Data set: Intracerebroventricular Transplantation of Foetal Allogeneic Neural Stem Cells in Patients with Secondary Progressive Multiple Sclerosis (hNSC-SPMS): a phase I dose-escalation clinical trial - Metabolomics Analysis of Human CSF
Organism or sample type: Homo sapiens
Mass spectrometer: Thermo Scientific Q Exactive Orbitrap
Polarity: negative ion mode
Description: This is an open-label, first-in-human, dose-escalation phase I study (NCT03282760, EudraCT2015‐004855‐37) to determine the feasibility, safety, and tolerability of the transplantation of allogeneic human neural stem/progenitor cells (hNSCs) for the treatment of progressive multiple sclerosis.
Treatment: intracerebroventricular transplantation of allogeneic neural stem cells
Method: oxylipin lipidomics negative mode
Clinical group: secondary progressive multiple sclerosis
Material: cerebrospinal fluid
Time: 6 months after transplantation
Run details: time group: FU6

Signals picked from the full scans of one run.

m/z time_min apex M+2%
166.0864 5.34 3.8e4 -
160.8917 5.34 3.3e4 -
153.1023 5.34 3.1e4 -
153.0660 5.34 2.7e4 -
132.0555 5.34 2.6e4 -
139.0502 5.34 2.2e4 -
301.0232 5.35 2.1e5 -
432.0329 5.35 8.3e4 -
215.0093 5.35 3.9e4 -
178.0978 5.35 3.9e4 -
141.0658 5.35 3.1e4 -
176.0821 5.35 3.1e4 -
154.9952 5.35 2.3e4 -
300.0254 5.36 3.0e5 -
607.4696 5.36 8.6e4 -
557.0591 5.36 5.4e4 -
162.8925 5.36 4.6e4 -
301.0057 5.36 3.5e4 -
302.0229 5.36 3.0e4 -
317.1065 5.36 2.8e4 -
133.0396 5.36 2.6e4 -
226.0069 5.36 2.2e4 -
102.9554 5.36 3.6e4 -
124.0392 5.36 2.3e4 -
600.1141 5.37 4.2e4 -
164.0820 5.37 4.0e4 -
169.0973 5.37 2.4e4 -
174.0011 5.37 2.3e4 -
107.0237 5.37 3.5e4 -
433.1030 5.37 2.8e4 -
126.0548 5.38 5.2e4 -
568.3622 5.38 4.4e4 -
403.0921 5.38 2.7e4 -
509.0643 5.39 2.8e5 22
589.0867 5.39 1.9e5 -
391.0195 5.39 1.7e5 21
531.0464 5.39 1.2e5 27
553.1095 5.39 1.0e5 33
524.0810 5.39 1.0e5 -
433.0665 5.39 8.2e4 -
467.0524 5.39 5.9e4 -
643.1412 5.39 5.9e4 -
437.0251 5.39 4.8e4 -
491.0902 5.39 4.5e4 -
318.9800 5.39 4.4e4 -
535.0984 5.39 4.3e4 53
374.0624 5.39 4.3e4 -
660.0281 5.39 3.9e4 -
489.2777 5.39 3.8e4 -
525.0780 5.39 3.4e4 -
593.0822 5.39 2.5e4 -
616.1045 5.39 2.5e4 -
667.0482 5.40 3.1e5 39
418.9585 5.40 1.8e5 23
689.0928 5.40 1.2e5 38
713.0533 5.40 1.2e5 51
759.0438 5.40 8.2e4 52
662.0562 5.40 6.3e4 39
735.0359 5.40 5.6e4 -
527.0204 5.40 4.3e4 -
576.9975 5.40 4.0e4 -
689.0313 5.40 2.9e4 -
703.0241 5.40 2.7e4 100
683.0926 5.40 2.3e4 -
703.1082 5.40 2.2e4 -
447.0818 5.41 2.3e4 -
659.0821 5.41 2.3e4 -
439.2832 5.42 6.1e4 31
150.0118 5.43 5.1e4 -
569.0675 5.43 3.1e4 -
649.0892 5.43 1.3e5 75
773.0951 5.43 3.0e4 55
433.0112 5.44 1.5e5 27
271.2281 5.44 1.2e5 -
591.0497 5.44 4.0e4 37
595.1019 5.45 2.2e5 36
493.0697 5.45 1.1e5 23
451.0229 5.45 1.1e5 22
505.0515 5.45 5.3e4 31
659.4018 5.45 4.7e4 -
537.1141 5.45 3.8e4 -
204.9400 5.45 2.2e4 -
573.0902 5.45 5.1e4 59
369.3009 5.45 3.0e4 -
654.4593 5.45 2.2e4 -
227.2013 5.46 1.4e5 -
295.1893 5.46 7.0e4 -
238.6771 5.46 2.9e4 -
216.1237 5.46 2.6e4 -
558.0601 5.47 4.2e4 -
554.3370 5.47 9.2e4 -
755.1335 5.47 2.5e4 -
490.9969 5.48 1.9e5 30
739.0879 5.48 1.5e5 46
717.1055 5.48 1.1e5 -
649.0352 5.48 1.0e5 30
734.0959 5.48 9.3e4 44
718.1058 5.48 8.7e4 21
761.1330 5.48 5.3e4 42
233.0280 5.48 4.2e4 -
307.0472 5.48 4.0e4 -
641.1074 5.48 3.7e4 -
144.0655 5.48 2.2e4 -
672.9196 5.48 2.3e4 -
721.1291 5.49 2.0e5 77
159.0085 5.49 4.1e4 -
433.3323 5.49 2.8e4 -
568.3622 5.50 2.5e5 -
223.3762 5.50 6.0e4 -
239.4457 5.50 4.9e4 -
597.0804 5.50 4.8e4 -
685.4177 5.50 3.5e4 -
222.6836 5.50 3.2e4 -
165.2615 5.50 2.9e4 -
500.0907 5.50 3.3e4 -
636.3502 5.50 2.7e4 -
691.4280 5.51 6.0e4 -
379.1562 5.51 2.2e4 -
659.0272 5.51 1.1e5 54
357.0141 5.51 1.1e5 -
731.0672 5.51 9.5e4 52
395.2203 5.51 4.7e4 -
470.1978 5.51 3.4e4 -
557.4787 5.51 3.1e4 -
159.9780 5.51 2.6e4 -
115.9194 5.52 1.8e5 -
585.5103 5.52 8.1e4 -
299.2591 5.52 5.8e4 -
643.0863 5.52 4.8e4 39
192.9282 5.52 3.8e4 -
667.5333 5.52 2.7e4 -
162.0187 5.52 2.6e4 -
501.1517 5.52 2.3e4 -
504.1506 5.52 2.3e4 -
474.1922 5.53 6.2e4 -
463.2341 5.53 6.0e4 -
352.2859 5.53 3.0e4 -
116.9196 5.53 2.9e4 -
297.2437 5.53 1.2e5 -
655.0686 5.53 5.5e4 -
379.2687 5.53 3.8e4 -
583.0279 5.53 2.7e4 -
358.9935 5.53 2.2e4 -
443.3017 5.53 2.2e4 -
613.0761 5.54 3.5e5 38
649.0540 5.54 9.8e4 68
659.0814 5.54 4.7e4 52
717.4439 5.54 4.3e4 -
491.3595 5.54 2.6e4 -
523.0259 5.54 2.3e4 -
431.0327 5.55 1.9e5 22
282.9950 5.55 1.1e5 -
302.0225 5.55 3.9e4 -
497.0930 5.55 1.7e5 62
552.1486 5.55 3.3e4 -
150.9877 5.55 3.0e4 -
283.9943 5.55 2.3e4 -
721.1295 5.56 1.3e5 110
240.0637 5.56 8.9e4 -
167.0438 5.56 2.5e4 -
565.0164 5.56 2.4e4 -
445.0849 5.56 3.3e5 23
490.9963 5.56 3.1e5 30
557.0597 5.56 2.2e5 56
739.0879 5.56 2.1e5 44
785.0932 5.56 1.2e5 52
755.1335 5.56 6.9e4 -
649.0362 5.56 6.1e4 -
775.1842 5.56 4.9e4 -
770.1331 5.56 2.6e4 -
134.8935 5.56 2.4e4 -
734.0965 5.57 1.7e5 48
387.0974 5.57 9.1e4 -
657.0473 5.57 8.2e4 36
457.3173 5.57 8.0e4 -
509.0101 5.57 8.0e4 -
611.1152 5.57 7.4e4 35
759.1144 5.57 6.7e4 -
775.1476 5.57 6.0e4 36
641.1077 5.57 5.9e4 -
525.0790 5.57 4.7e4 -
740.1220 5.57 4.6e4 -
163.0605 5.57 4.4e4 -
776.1851 5.57 4.2e4 -
748.1463 5.57 4.2e4 44
627.0560 5.57 3.3e4 -
239.4456 5.57 2.5e4 -
165.2612 5.57 2.3e4 -
628.0562 5.57 2.3e4 -
742.1195 5.57 2.3e4 -
139.0502 5.57 2.3e4 -
241.1193 5.57 2.2e4 -
480.3100 5.58 2.9e4 -
127.0379 5.58 2.2e4 -
429.1946 5.59 8.1e4 -
474.1920 5.59 6.3e4 -
185.1176 5.59 5.0e4 -
143.0451 5.59 4.3e4 -
575.0881 5.59 3.4e4 -
469.1614 5.59 2.8e4 -
377.0215 5.59 2.8e4 -
472.1604 5.59 2.7e4 -
515.0517 5.59 2.7e4 -
242.1760 5.59 2.6e4 -
471.1598 5.59 2.3e4 -
537.1140 5.60 2.0e5 -
269.2122 5.60 1.4e5 -
475.1600 5.60 5.3e4 -
573.0907 5.60 4.9e4 -
199.1334 5.60 4.6e4 -
376.0244 5.60 4.1e4 -
627.1468 5.60 4.0e4 -
659.5472 5.60 3.7e4 -
257.1758 5.60 3.6e4 -
493.0693 5.60 2.6e5 25
407.2652 5.60 1.1e5 -
271.2281 5.60 8.9e4 -
489.2779 5.60 7.5e4 -
510.0099 5.60 3.9e4 -
227.1650 5.60 3.2e4 -
418.9589 5.60 2.8e4 -
269.2486 5.60 2.8e4 -
383.1024 5.60 2.3e4 -
159.0653 5.61 3.4e4 -
375.0245 5.61 1.8e5 -
303.2331 5.62 3.2e5 -
241.2170 5.62 1.5e5 -
537.4169 5.62 1.3e5 -
431.1231 5.62 3.3e5 -
281.0157 5.62 3.2e5 -
549.1305 5.62 2.9e5 -
115.4046 5.62 2.8e5 -
461.3914 5.62 2.7e5 -
120.8254 5.62 2.6e5 -
208.9756 5.62 2.4e5 -
393.0707 5.62 2.3e5 -
643.0859 5.62 2.0e5 -
357.0139 5.62 1.7e5 -
323.2206 5.62 1.6e5 -
538.1315 5.62 1.6e5 -
653.0880 5.62 1.3e5 -
526.1084 5.62 1.2e5 -
120.9595 5.62 1.2e5 -
120.9417 5.62 8.6e4 -
302.9850 5.62 8.0e4 -
340.9975 5.62 6.9e4 -
565.1647 5.63 3.4e5 -
355.0332 5.63 1.4e5 -
301.0054 5.63 1.3e5 -
372.0478 5.63 1.3e5 -
159.9746 5.63 1.2e5 -
338.9863 5.63 1.0e5 -
639.1273 5.63 2.2e5 -
375.0589 5.63 8.0e4 -
633.0573 5.64 2.7e5 -
537.1330 5.64 2.4e5 -
318.0368 5.64 1.6e5 -
525.1110 5.64 1.6e5 -
505.9403 5.64 3.4e5 -
100.9322 5.64 3.2e5 -
529.1039 5.64 2.7e5 -
134.8934 5.64 2.2e5 -
225.0070 5.64 2.0e5 -
449.0437 5.64 2.0e5 -
506.9186 5.64 1.9e5 -
550.1312 5.64 1.5e5 -
139.0058 5.64 1.4e5 -
579.1802 5.64 1.4e5 -
560.1479 5.64 1.4e5 -
477.0728 5.64 1.1e5 -
377.0030 5.64 1.0e5 -
506.8054 5.64 8.7e4 -
566.1629 5.65 1.8e5 -
115.9194 5.65 1.2e5 -
569.0864 5.65 2.1e5 -
491.0907 5.65 1.3e5 -
537.0776 5.65 1.2e5 -
467.3747 5.66 6.1e4 -
279.2331 5.67 6.2e4 -
195.0143 5.67 5.8e4 -
725.0873 5.68 2.7e5 91
375.0245 5.68 3.8e4 -
509.0106 5.68 1.8e5 -
582.0500 5.68 1.7e5 -
734.0963 5.68 1.1e5 95
717.1057 5.68 1.1e5 -
238.6719 5.68 1.1e5 -
241.0389 5.68 9.7e4 -
367.2642 5.68 9.4e4 -
222.6790 5.68 9.3e4 -
583.0276 5.68 9.2e4 -
326.1875 5.68 7.6e4 -
433.1031 5.69 3.5e5 13
699.1868 5.69 3.5e5 43
300.0432 5.69 3.2e5 -
581.0499 5.69 2.2e5 -
285.0649 5.69 2.2e5 -
672.1473 5.69 1.9e5 -
136.0467 5.69 1.8e5 -
167.0193 5.69 1.6e5 -
211.0458 5.69 1.4e5 -
301.0412 5.69 1.2e5 -
210.0660 5.69 1.0e5 -
133.0678 5.69 9.3e4 -
283.0856 5.69 8.9e4 -
490.9976 5.69 8.1e4 -
169.0337 5.69 6.8e4 -
207.0874 5.69 6.3e4 -
761.1318 5.69 5.6e4 -
171.1018 5.69 4.8e4 -
195.8104 5.69 4.5e4 -
311.2016 5.69 4.0e4 -
359.0839 5.69 3.5e5 -
227.0217 5.69 1.1e5 -
371.0549 5.69 5.7e4 -
422.1905 5.69 5.2e4 -
340.2035 5.69 4.7e4 -
164.8206 5.70 2.0e5 -
312.5059 5.70 1.9e5 -
239.4457 5.70 1.4e5 -
223.3756 5.70 1.3e5 -
243.0531 5.70 1.1e5 -
656.9130 5.70 9.2e4 -
499.3645 5.70 8.3e4 -
674.1477 5.70 7.3e4 -
297.5820 5.70 6.7e4 -
238.6770 5.70 6.1e4 -
653.4247 5.70 4.4e4 -
156.9800 5.70 3.1e4 -
379.2690 5.70 6.2e4 -
685.1708 5.70 3.6e4 -
745.1179 5.71 1.2e5 44
524.1112 5.72 3.7e4 -
191.0190 5.72 3.2e4 -
539.4324 5.72 2.3e4 -
521.1373 5.73 2.1e5 22
785.0549 5.73 1.7e5 71
248.1404 5.73 2.4e4 -
795.1479 5.74 2.7e5 79
659.0272 5.74 2.2e5 46
613.0759 5.74 1.6e5 42
789.0510 5.74 6.1e4 -
749.0774 5.74 5.3e4 -
751.0769 5.74 3.1e4 -
739.1033 5.74 2.4e4 -
566.1642 5.74 2.4e4 -
641.0139 5.74 4.7e4 -
669.1210 5.75 1.2e5 -
656.0697 5.75 3.5e4 -
313.2383 5.75 3.4e4 -
192.1136 5.75 2.3e4 -
150.0662 5.76 1.3e5 -
598.0801 5.76 6.9e4 -
599.0795 5.76 5.0e4 -
589.0701 5.76 1.4e5 -
771.1164 5.76 1.0e5 64
522.3243 5.76 9.0e4 -
685.1135 5.76 7.9e4 -
274.9719 5.76 4.7e4 -
433.0117 5.76 3.1e4 -
158.0451 5.76 2.7e4 -
701.1660 5.77 3.0e5 41
641.1070 5.77 3.0e5 -
537.0961 5.77 2.7e5 -
696.1469 5.77 2.1e5 44
423.0094 5.77 1.7e5 29
539.0929 5.77 1.6e5 20
465.0566 5.77 1.3e5 23
347.0112 5.77 1.3e5 -
699.1495 5.77 1.2e5 -
304.9644 5.77 1.1e5 -
695.1660 5.77 1.0e5 -
710.1662 5.77 8.6e4 43
681.1500 5.77 5.9e4 -
393.0172 5.77 5.8e4 -
389.0585 5.77 5.6e4 -
453.0369 5.77 4.8e4 -
301.0058 5.77 3.9e4 -
232.9243 5.77 3.3e4 -
713.0554 5.77 3.0e4 -
414.9982 5.78 3.5e4 -
222.0881 5.78 3.3e4 -
465.0933 5.78 3.0e4 -
625.1672 5.78 2.7e4 -
240.0637 5.78 2.2e5 -
571.1108 5.78 8.6e4 83
210.0659 5.78 7.8e4 -
477.3436 5.78 6.7e4 -
211.0632 5.78 6.4e4 -
415.0925 5.78 5.8e4 -
593.4791 5.78 4.4e4 -
169.0337 5.78 4.2e4 -
343.0528 5.78 4.1e4 -
599.0602 5.78 4.1e4 -
539.1297 5.78 3.9e4 -
134.0236 5.78 3.8e4 -
680.1543 5.78 3.1e4 -
299.0510 5.78 2.9e4 -
642.0153 5.78 2.8e4 -
170.0813 5.78 2.7e4 -
